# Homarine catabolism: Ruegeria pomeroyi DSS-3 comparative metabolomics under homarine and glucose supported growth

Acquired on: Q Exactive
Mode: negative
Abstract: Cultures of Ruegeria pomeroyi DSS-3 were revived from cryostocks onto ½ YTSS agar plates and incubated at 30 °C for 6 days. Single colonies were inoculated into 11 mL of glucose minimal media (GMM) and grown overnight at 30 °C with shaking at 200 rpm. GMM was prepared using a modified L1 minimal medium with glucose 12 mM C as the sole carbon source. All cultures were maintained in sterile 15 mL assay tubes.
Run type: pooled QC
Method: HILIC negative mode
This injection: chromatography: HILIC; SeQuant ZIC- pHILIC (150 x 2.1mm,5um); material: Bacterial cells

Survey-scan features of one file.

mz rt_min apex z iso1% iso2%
172.0508 22.29 3.9e4 - - -
176.0650 22.29 3.8e4 - - -
131.0432 22.29 3.6e4 - - -
116.9583 22.29 3.4e4 - - -
119.0477 22.29 3.3e4 - - -
80.0105 22.31 4.6e4 - - -
84.0442 22.31 3.3e4 - - -
158.9077 22.32 3.9e4 - - -
120.9711 22.34 3.6e4 - - -
246.9297 22.35 5.7e4 - - -
135.0382 22.38 3.6e4 - - -
174.9735 22.40 3.9e4 - - -
199.1698 22.40 3.9e4 - - -
122.9663 22.40 3.8e4 - - -
117.0445 22.42 5.2e4 - - -
211.0731 22.43 3.4e4 - - -
242.1043 22.43 3.4e4 - - -
221.0675 22.43 3.3e4 - - -
61.0258 22.45 5.3e4 - - -
238.9482 22.46 7.6e4 - - -
243.0998 22.46 5.0e4 - - -
194.0564 22.46 4.2e4 - - -
147.0554 22.46 4.0e4 - - -
112.0504 22.46 3.8e4 - - -
156.9387 22.46 3.6e4 - - -
154.9464 22.48 8.0e4 - - -
214.0801 22.51 9.8e4 - - -
61.0359 22.51 9.8e4 - - -
79.0289 22.51 6.3e4 - - -
147.0189 22.51 5.1e4 - - -
85.0030 22.51 4.9e4 - - -
151.0695 22.51 4.8e4 - - -
230.0680 22.51 4.5e4 - - -
123.0300 22.51 4.5e4 - - -
153.0660 22.51 4.3e4 - - -
96.0191 22.51 4.2e4 - - -
164.0649 22.51 4.1e4 - - -
139.0138 22.51 4.0e4 - - -
148.0617 22.51 3.4e4 - - -
61.0168 22.53 6.1e4 - - -
143.0352 22.53 5.2e4 - - -
241.0840 22.53 4.4e4 - - -
219.0883 22.56 4.4e4 - - -
169.0511 22.56 4.3e4 - - -
61.0168 22.59 9.1e4 - - -
61.0087 22.59 3.8e4 - - -
152.0342 22.59 3.7e4 - - -
199.0731 22.59 3.5e4 - - -
121.0032 22.60 3.7e4 - - -
68.9944 22.62 7.8e4 - - -
61.0268 22.65 4.4e4 - - -
144.9744 22.67 3.9e4 - - -
173.9768 22.67 3.8e4 - - -
117.0446 22.68 5.5e4 - - -
246.0994 22.68 4.3e4 - - -
122.9664 22.68 4.1e4 - - -
173.9566 22.68 3.3e4 - - -
82.9597 22.70 3.3e4 - - -
172.9694 22.71 3.4e4 - - -
94.0398 22.73 6.5e4 - - -
107.0368 22.73 5.3e4 - - -
92.0129 22.73 3.9e4 - - -
253.0842 22.73 3.5e4 - - -
158.9077 22.74 5.0e4 - - -
234.0993 22.74 4.1e4 - - -
237.1242 22.76 4.2e4 - - -
61.0026 22.78 7.4e4 - - -
222.9143 22.78 5.2e4 - - -
215.0682 22.78 3.4e4 - - -
192.9716 22.79 4.8e4 - - -
173.9767 22.79 4.1e4 - - -
103.0388 22.79 3.3e4 - - -
129.0545 22.81 5.2e4 - - -
117.0197 22.82 6.5e4 - - -
174.9736 22.82 4.3e4 - - -
160.0700 22.82 3.5e4 - - -
181.0722 22.84 6.4e4 - - -
83.0318 22.84 4.0e4 - - -
147.0189 22.84 3.9e4 - - -
61.0166 22.85 9.6e4 - - -
200.0935 22.85 6.4e4 - - -
255.0997 22.85 5.4e4 - - -
121.0589 22.85 4.3e4 - - -
229.0838 22.85 3.7e4 - - -
96.0078 22.87 2.6e5 - - -
162.0300 22.87 9.7e4 - - -
169.0509 22.87 6.5e4 - - -
160.9090 22.87 5.1e4 - - -
164.0568 22.87 4.9e4 - - -
206.0677 22.87 4.5e4 - - -
213.0872 22.87 4.3e4 - - -
137.0709 22.87 4.3e4 - - -
199.0731 22.87 4.2e4 - - -
209.0675 22.87 3.7e4 - - -
128.0090 22.87 3.6e4 - - -
174.0413 22.87 3.6e4 - - -
94.9630 22.87 3.6e4 - - -
146.0460 22.87 3.4e4 - - -
123.7862 22.87 3.3e4 - - -
214.0813 22.88 9.1e4 - - -
338.8951 22.90 4.8e4 - - -
156.9387 22.90 3.5e4 - - -
158.0714 22.91 6.9e4 - - -
230.0679 22.91 4.6e4 - - -
259.0948 22.91 4.0e4 - - -
176.0650 22.91 3.9e4 - - -
132.0385 22.91 3.7e4 - - -
144.9744 22.91 3.4e4 - - -
152.0819 22.93 3.6e4 - - -
61.0141 22.95 6.8e4 - - -
231.0884 22.95 4.7e4 - - -
165.0660 22.95 3.7e4 - - -
143.0702 22.96 3.7e4 - - -
142.9620 22.98 3.5e4 - - -
93.0275 22.99 5.8e4 - - -
246.0993 22.99 5.0e4 - - -
170.0561 22.99 4.9e4 - - -
118.0034 22.99 4.7e4 - - -
188.0458 22.99 4.5e4 - - -
213.0884 22.99 4.2e4 - - -
216.0523 22.99 4.1e4 - - -
215.0681 23.01 4.4e4 - - -
172.0700 23.01 3.4e4 - - -
61.0174 23.02 9.2e4 - - -
155.0354 23.02 4.3e4 - - -
151.0696 23.02 4.0e4 - - -
125.0708 23.02 3.3e4 - - -
172.9694 23.04 4.7e4 - - -
96.0272 23.04 4.3e4 - - -
120.0190 23.05 1.7e5 - - -
186.0665 23.05 4.7e4 - - -
94.9629 23.05 3.9e4 - - -
314.8808 23.05 3.7e4 - - -
99.0074 23.09 4.7e4 - - -
123.8333 23.10 3.4e4 - - -
206.9518 23.12 1.6e5 - - -
214.0808 23.12 1.1e5 - - -
188.9536 23.12 8.4e4 - - -
118.0078 23.12 5.2e4 - - -
241.0839 23.13 6.9e4 - - -
226.9942 23.13 6.9e4 - - -
156.0557 23.13 6.5e4 - - -
150.9583 23.13 6.2e4 - - -
271.0948 23.13 5.2e4 - - -
143.0702 23.13 4.6e4 - - -
207.9527 23.13 4.3e4 - - -
106.0160 23.13 3.8e4 - - -
132.9832 23.15 3.7e5 - - -
160.0700 23.15 4.4e4 - - -
115.0136 23.16 1.2e5 - - -
240.0888 23.16 4.5e4 - - -
103.0388 23.16 3.8e4 - - -
171.1381 23.18 5.9e4 - - -
163.0697 23.18 5.9e4 - - -
124.0585 23.18 3.8e4 - - -
256.9464 23.21 9.2e4 - - -
222.9295 23.21 7.4e4 - - -
61.0090 23.21 6.8e4 - - -
255.0997 23.21 6.7e4 - - -
356.8943 23.21 5.6e4 - - -
208.9493 23.21 5.4e4 - - -
109.0143 23.21 3.9e4 - - -
229.0728 23.22 6.3e4 - - -
152.9826 23.22 5.1e4 - - -
76.9901 23.24 2.6e5 - - -
198.0778 23.26 1.4e5 - - -
61.9980 23.26 1.2e5 - - -
61.0037 23.26 9.1e4 - - -
63.9994 23.26 8.5e4 - - -
190.0806 23.26 7.5e4 - - -
109.0224 23.26 5.5e4 - - -
137.0709 23.26 5.0e4 - - -
260.0792 23.26 4.4e4 - - -
211.0732 23.26 4.4e4 - - -
148.0618 23.26 4.4e4 - - -
119.0432 23.26 4.4e4 - - -
188.0935 23.26 3.7e4 - - -
191.9748 23.27 7.2e4 - - -
242.1042 23.27 6.6e4 - - -
218.1042 23.27 5.3e4 - - -
207.9527 23.29 6.4e4 - - -
229.0839 23.29 6.1e4 - - -
110.0367 23.29 5.8e4 - - -
280.9053 23.29 4.9e4 - - -
134.9807 23.30 1.2e5 - - -
145.0398 23.30 6.2e4 - - -
192.0883 23.30 4.2e4 - - -
115.0388 23.32 9.7e4 - - -
101.0231 23.33 1.9e5 - - -
204.0520 23.33 5.1e4 - - -
133.0589 23.35 1.6e5 - - -
146.0460 23.35 7.6e4 - - -
170.0463 23.35 6.5e4 - - -
93.0193 23.35 6.5e4 - - -
217.0838 23.35 4.9e4 - - -
107.0368 23.36 9.1e4 - - -
272.9242 23.36 7.8e4 - - -
161.0541 23.36 5.0e4 - - -
245.0789 23.36 4.4e4 - - -
259.0949 23.38 7.0e4 - - -
258.0996 23.40 5.7e4 - - -
137.0709 23.40 5.5e4 - - -
184.0720 23.40 5.2e4 - - -
123.0664 23.40 4.8e4 - - -
190.9741 23.41 1.4e5 - - -
215.0932 23.41 8.3e4 - - -
236.0785 23.41 6.2e4 - - -
192.0520 23.41 5.9e4 - - -
222.0626 23.41 5.7e4 - - -
128.0090 23.41 4.8e4 - - -
100.0027 23.43 2.8e5 - - -
116.9273 23.43 1.6e5 - - -
226.9902 23.43 6.7e4 - - -
163.0253 23.43 5.8e4 - - -
208.9493 23.43 5.6e4 - - -
165.0490 23.43 5.6e4 - - -
114.0296 23.43 4.5e4 - - -
199.0730 23.44 5.4e4 - - -
171.1382 23.44 4.9e4 - - -
143.0703 23.44 4.6e4 - - -
150.0491 23.44 3.9e4 - - -
134.9597 23.46 1.0e5 - - -
139.0614 23.46 9.0e4 - - -
66.0166 23.46 6.1e4 - - -
293.1758 23.46 5.1e4 - - -
158.0544 23.46 4.2e4 - - -
174.0777 23.48 9.8e4 - - -
80.0124 23.48 5.4e4 - - -
149.0822 23.48 4.5e4 - - -
82.0160 23.48 3.9e4 - - -
88.0027 23.49 3.2e5 - - -
137.0456 23.49 2.4e5 - - -
110.0367 23.49 4.5e4 - - -
61.0008 23.51 3.7e5 - - -
107.0368 23.51 9.6e4 - - -
92.0493 23.51 8.5e4 - - -
196.0621 23.51 7.4e4 - - -
154.9589 23.51 4.3e4 - - -
185.0824 23.52 9.6e4 - - -
61.0140 23.52 7.6e4 - - -
124.0586 23.54 5.7e4 - - -
83.9929 23.54 5.2e4 - - -
228.0886 23.57 1.4e5 - - -
230.1044 23.57 7.6e4 - - -
204.0772 23.57 7.1e4 - - -
119.0477 23.57 5.7e4 - - -
215.0684 23.57 4.8e4 - - -
156.9074 23.58 1.7e5 - - -
164.0568 23.60 8.3e4 - - -
273.1106 23.60 5.4e4 - - -
234.0629 23.60 5.3e4 - - -
214.9330 23.60 4.7e4 - - -
135.0382 23.62 1.1e5 - - -
143.0353 23.62 8.3e4 - - -
161.0347 23.62 6.3e4 - - -
82.0478 23.62 5.4e4 - - -
149.0346 23.63 2.7e5 - - -
172.0620 23.63 1.9e5 - - -
149.0822 23.63 7.7e4 - - -
183.0668 23.63 7.3e4 - - -
257.0793 23.63 6.8e4 - - -
226.9891 23.63 6.5e4 - - -
172.9695 23.63 6.2e4 - - -
93.0195 23.63 5.9e4 - - -
201.0412 23.63 5.9e4 - - -
240.0887 23.63 5.6e4 - - -
186.0412 23.63 5.4e4 - - -
231.0884 23.65 8.0e4 - - -
271.0950 23.65 7.4e4 - - -
122.0712 23.65 6.8e4 - - -
124.0028 23.65 6.4e4 - - -
131.0439 23.65 6.0e4 - - -
136.0393 23.65 5.9e4 - - -
170.0461 23.65 4.4e4 - - -
210.0780 23.66 8.3e4 - - -
241.0840 23.66 6.5e4 - - -
121.0589 23.66 5.7e4 - - -
216.0885 23.68 1.9e5 - - -
173.0823 23.68 1.7e5 - - -
162.0775 23.68 1.2e5 - - -
119.0603 23.68 1.1e5 - - -
146.0461 23.68 9.6e4 - - -
145.0397 23.68 9.6e4 - - -
80.0241 23.68 8.8e4 - - -
84.0442 23.68 7.3e4 - - -
213.0886 23.68 6.5e4 - - -
200.0935 23.68 6.2e4 - - -
112.0266 23.68 5.9e4 - - -
178.0726 23.69 9.8e4 - - -
95.0601 23.69 9.8e4 - - -
109.0225 23.69 8.7e4 - - -
255.0999 23.69 8.2e4 - - -
166.0535 23.69 8.1e4 - - -
141.0003 23.69 7.4e4 - - -
149.0710 23.69 7.0e4 - - -
222.9295 23.69 6.8e4 - - -
61.0087 23.69 6.7e4 - - -
242.0681 23.69 6.5e4 - - -
125.0457 23.69 5.3e4 - - -
150.0493 23.69 4.1e4 - - -
156.9422 23.71 1.4e5 - - -
133.9840 23.71 1.3e5 - - -
250.0944 23.71 8.9e4 - - -
120.9711 23.71 8.7e4 - - -
160.9090 23.71 6.1e4 - - -
162.0493 23.71 5.0e4 - - -
278.0895 23.71 4.6e4 - - -
176.0650 23.74 8.1e4 - - -
63.9994 23.74 7.2e4 - - -
148.0617 23.74 6.1e4 - - -
61.1147 23.76 2.4e5 - - -
61.0267 23.76 6.8e4 - - -
161.0540 23.76 6.6e4 - - -
226.0730 23.77 9.5e4 - - -
156.0557 23.77 8.6e4 - - -
229.0840 23.77 8.6e4 - - -
258.0997 23.77 7.8e4 - - -
192.0520 23.77 7.6e4 - - -
202.0616 23.77 7.5e4 - - -
186.0666 23.77 7.1e4 - - -
115.0024 23.77 6.9e4 - - -
68.0241 23.77 6.6e4 - - -
230.1044 23.79 8.7e4 - - -
78.9577 23.79 7.1e4 - - -
61.0261 23.79 6.8e4 - - -
112.0221 23.81 7.5e4 - - -
101.9820 23.81 5.6e4 - - -
88.0027 23.82 3.4e5 - - -
106.0159 23.82 1.1e5 - - -
61.0169 23.82 1.0e5 - - -
90.0183 23.82 8.6e4 - - -
201.0412 23.82 6.4e4 - - -
89.9796 23.82 6.1e4 - - -
109.0031 23.84 1.8e5 - - -
117.0197 23.84 1.7e5 - - -
161.0823 23.84 1.1e5 - - -
61.0088 23.84 8.4e4 - - -
183.0516 23.84 7.8e4 - - -
245.0790 23.84 6.2e4 - - -
83.9929 23.84 5.6e4 - - -
236.0786 23.85 9.2e4 - - -
163.0253 23.85 7.9e4 - - -
155.0354 23.85 4.4e4 - - -
110.0428 23.87 3.6e5 - - -
247.0835 23.87 9.1e4 - - -
220.0723 23.87 7.7e4 - - -
205.1593 23.87 7.7e4 - - -
199.0730 23.87 5.8e4 - - -
141.0487 23.87 5.8e4 - - -
259.0945 23.87 5.6e4 - - -
132.0192 23.90 2.2e5 - - -
103.0137 23.90 8.7e4 - - -
116.0242 23.91 3.8e5 - - -
169.0511 23.91 8.9e4 - - -
208.0834 23.91 7.2e4 - - -
152.0820 23.93 7.6e4 - - -
123.0664 23.93 5.0e4 - - -
238.9483 23.93 4.8e4 - - -
69.0162 23.95 1.7e5 - - -
131.0450 23.95 8.2e4 - - -
106.0158 23.95 8.1e4 - - -
251.0785 23.95 7.8e4 - - -
180.9573 23.95 6.6e4 - - -
164.0568 23.96 8.5e4 - - -
241.0840 23.96 5.5e4 - - -
115.0388 23.98 1.4e5 - - -
151.0377 23.98 7.1e4 - - -
127.0389 23.98 4.6e4 - - -
203.0932 23.99 1.1e5 - - -
84.0442 23.99 8.1e4 - - -
132.9832 24.01 3.0e5 - - -
123.0300 24.01 2.3e5 - - -
202.0615 24.01 7.7e4 - - -
71.0238 24.01 7.2e4 - - -
124.0586 24.02 6.7e4 - - -
88.9868 24.02 4.9e4 - - -
61.0159 24.04 1.3e5 - - -
61.0145 24.04 1.1e5 - - -
226.9816 24.04 9.6e4 - - -
106.0157 24.04 8.8e4 - - -
142.0500 24.04 7.2e4 - - -
112.0028 24.05 3.7e5 - - -
80.0003 24.05 1.1e5 - - -
61.0261 24.05 7.4e4 - - -
103.0389 24.05 5.2e4 - - -
122.0712 24.07 9.5e4 - - -
192.0883 24.07 7.2e4 - - -
222.9296 24.07 5.8e4 - - -
242.0682 24.07 5.6e4 - - -
246.0628 24.07 5.0e4 - - -
113.0231 24.08 6.3e4 - - -
229.0728 24.10 7.7e4 - - -
124.0266 24.10 7.1e4 - - -
199.0726 24.10 5.2e4 - - -
247.0835 24.12 8.5e4 - - -
83.9928 24.12 7.4e4 - - -
81.0081 24.12 6.8e4 - - -
217.0837 24.13 5.9e4 - - -
89.0132 24.15 2.8e5 - - -
106.0158 24.15 1.0e5 - - -
